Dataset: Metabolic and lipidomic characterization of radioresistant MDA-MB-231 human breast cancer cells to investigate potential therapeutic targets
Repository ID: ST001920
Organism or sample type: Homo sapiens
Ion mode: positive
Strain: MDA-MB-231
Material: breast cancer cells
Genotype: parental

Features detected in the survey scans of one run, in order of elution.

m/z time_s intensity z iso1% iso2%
1011.4 55 2.7e4 1 54 -
772.8 55 2.4e4 1 73 -
806.4 55 2.3e4 1 81 -
1011.1 55 2.1e4 1 71 -
585.3 55 2.1e4 1 39 -
480.7 55 2.0e4 - - -
740.4 55 1.8e4 1 60 -
796.4 55 1.8e4 - - -
832.6 55 1.6e4 1 59 -
804.4 55 1.6e4 1 71 -
800.4 55 1.6e4 - - -
614.9 60 3.1e4 1 50 -
630.7 60 2.0e4 1 58 -
631.1 60 2.0e4 - - -
616.7 60 2.0e4 1 37 20
614.1 60 1.7e4 1 58 -
598.7 60 1.6e4 1 43 -
632.9 60 1.6e4 1 49 -
613.3 60 2.1e4 1 25 -
617.0 60 2.0e4 1 31 28
612.8 60 1.9e4 - - -
626.9 60 1.7e4 1 47 -
611.1 60 2.7e4 1 59 -
506.7 60 2.6e4 1 48 -
578.9 60 2.3e4 1 38 27
609.0 60 2.3e4 - - -
593.3 60 2.2e4 1 32 -
563.4 60 2.2e4 1 49 -
579.3 60 2.2e4 1 39 28
760.6 60 2.1e4 1 54 -
610.3 60 2.0e4 - - -
609.5 60 1.8e4 - - -
617.3 60 1.8e4 1 60 -
592.7 60 1.8e4 1 32 -
577.1 60 1.7e4 1 57 -
803.1 60 1.7e4 1 56 27
627.3 60 1.7e4 1 52 -
609.9 60 1.6e4 - - -
593.2 61 3.5e4 - - -
614.8 61 3.4e4 - - -
592.6 61 3.4e4 - - -
612.8 61 3.2e4 - - -
578.1 61 3.1e4 - - -
613.2 61 3.1e4 - - -
609.6 61 2.9e4 - - -
746.5 61 2.8e4 - - -
611.7 61 2.7e4 - - -
808.3 61 2.7e4 1 56 -
600.0 61 2.6e4 - - -
615.9 61 2.5e4 - - -
577.2 61 2.4e4 - - -
584.8 61 2.4e4 - - -
630.7 61 2.3e4 - - -
614.1 61 2.3e4 - - -
628.9 61 2.3e4 - - -
676.7 61 2.3e4 - - -
622.8 61 2.3e4 - - -
688.0 61 2.3e4 - - -
607.4 61 2.2e4 - - -
676.1 61 2.2e4 - - -
631.4 61 2.1e4 - - -
821.1 61 2.1e4 - - -
685.6 61 2.0e4 1 63 -
598.2 61 1.9e4 - - -
630.3 61 1.9e4 - - -
565.5 61 1.9e4 - - -
596.5 61 1.8e4 - - -
1086.9 61 1.8e4 - - -
630.0 61 1.7e4 - - -
617.6 61 1.7e4 - - -
756.7 61 1.7e4 - - -
642.0 61 1.7e4 - - -
686.9 61 1.7e4 - - -
646.8 61 1.6e4 1 62 -
599.3 61 1.6e4 - - -
1073.5 61 1.6e4 - - -
618.7 61 1.6e4 - - -
611.0 62 3.4e4 - - -
598.9 62 2.6e4 - - -
626.7 62 2.3e4 - - -
576.8 62 2.3e4 - - -
627.2 62 2.1e4 - - -
630.9 62 2.1e4 - - -
633.2 62 2.0e4 1 55 -
628.6 62 1.8e4 - - -
600.9 62 1.7e4 - - -
578.8 62 3.3e4 - - -
610.7 62 3.3e4 - - -
563.4 62 3.3e4 - - -
609.2 62 2.8e4 - - -
608.7 62 2.6e4 - - -
615.1 62 2.4e4 - - -
600.6 62 2.0e4 - - -
576.6 62 2.0e4 - - -
608.2 62 1.8e4 - - -
626.2 62 1.7e4 - - -
641.4 62 1.7e4 - - -
687.2 62 1.7e4 - - -
734.5 62 3.2e4 - - -
610.1 62 2.9e4 - - -
593.6 62 2.2e4 - - -
609.8 62 2.2e4 - - -
594.2 62 2.1e4 - - -
762.2 62 2.1e4 - - -
593.9 62 2.0e4 - - -
579.2 62 2.0e4 - - -
564.3 62 1.9e4 - - -
586.3 62 1.8e4 - - -
640.7 62 1.7e4 - - -
782.1 62 1.7e4 - - -
619.3 62 1.6e4 - - -
601.1 62 1.6e4 - - -
675.6 62 1.6e4 - - -
782.5 62 3.2e4 1 73 -
895.7 62 3.0e4 1 58 -
1010.0 62 2.8e4 - - -
746.5 62 2.8e4 - - -
896.0 62 2.7e4 - - -
818.0 62 2.4e4 - - -
684.2 62 2.4e4 - - -
810.6 62 2.4e4 - - -
759.1 62 2.1e4 - - -
762.8 62 2.1e4 - - -
836.1 62 1.9e4 - - -
811.3 62 1.8e4 1 80 -
790.9 62 1.7e4 - - -
720.3 62 3.0e4 - - -
1014.3 62 2.7e4 - - -
1035.3 62 2.0e4 1 92 -
984.8 62 1.9e4 - - -
1036.0 62 1.8e4 - - -
768.2 62 1.8e4 - - -
822.8 62 3.0e4 1 61 -
816.6 62 2.9e4 - - -
617.1 62 2.8e4 - - -
792.6 62 2.4e4 - - -
748.5 62 2.4e4 - - -
623.3 62 2.1e4 - - -
730.4 62 1.9e4 - - -
704.5 62 1.9e4 - - -
809.1 62 1.8e4 - - -
986.5 62 1.8e4 - - -
685.0 62 1.8e4 - - -
616.4 62 1.7e4 - - -
707.3 62 1.7e4 - - -
537.3 62 1.7e4 - - -
1009.0 63 3.5e4 - - -
563.0 63 3.5e4 - - -
611.2 63 3.1e4 1 53 -
734.6 63 3.1e4 - - -
817.7 63 2.8e4 - - -
784.5 63 2.7e4 - - -
772.7 63 2.7e4 1 48 -
592.8 63 2.6e4 - - -
815.2 63 2.6e4 - - -
612.0 63 2.5e4 - - -
768.5 63 2.4e4 1 78 -
758.1 63 2.4e4 - - -
585.3 63 2.3e4 1 59 -
833.1 63 2.1e4 - - -
595.7 63 2.1e4 1 60 -
576.2 63 2.1e4 - - -
798.6 63 2.0e4 - - -
835.1 63 2.0e4 - - -
677.2 63 1.9e4 1 58 -
1036.9 63 1.9e4 1 78 -
822.2 63 1.9e4 - - -
676.8 63 1.9e4 1 59 -
1015.0 63 1.9e4 - - -
1014.7 63 1.9e4 - - -
624.3 63 1.8e4 - - -
643.2 63 1.8e4 - - -
592.2 63 1.8e4 - - -
812.6 63 1.8e4 - - -
894.9 63 1.8e4 - - -
640.1 63 1.8e4 - - -
813.4 63 1.8e4 - - -
1034.7 63 1.8e4 - - -
789.9 63 1.8e4 - - -
614.2 63 1.8e4 - - -
685.3 63 1.7e4 - - -
1042.6 63 1.7e4 - - -
625.9 63 1.7e4 - - -
776.0 63 1.7e4 1 75 -
591.8 63 1.7e4 - - -
624.0 63 1.7e4 - - -
774.9 63 1.6e4 - - -
632.9 63 1.6e4 - - -
793.3 63 1.6e4 - - -
687.3 63 1.6e4 - - -
623.0 63 1.6e4 - - -
610.3 63 3.3e4 - - -
824.8 63 3.3e4 - - -
820.5 63 3.1e4 - - -
784.6 63 3.0e4 - - -
985.2 63 2.7e4 1 83 -
823.0 63 2.5e4 1 73 -
823.3 63 2.5e4 1 84 -
746.7 63 2.5e4 - - -
822.6 63 2.5e4 1 76 -
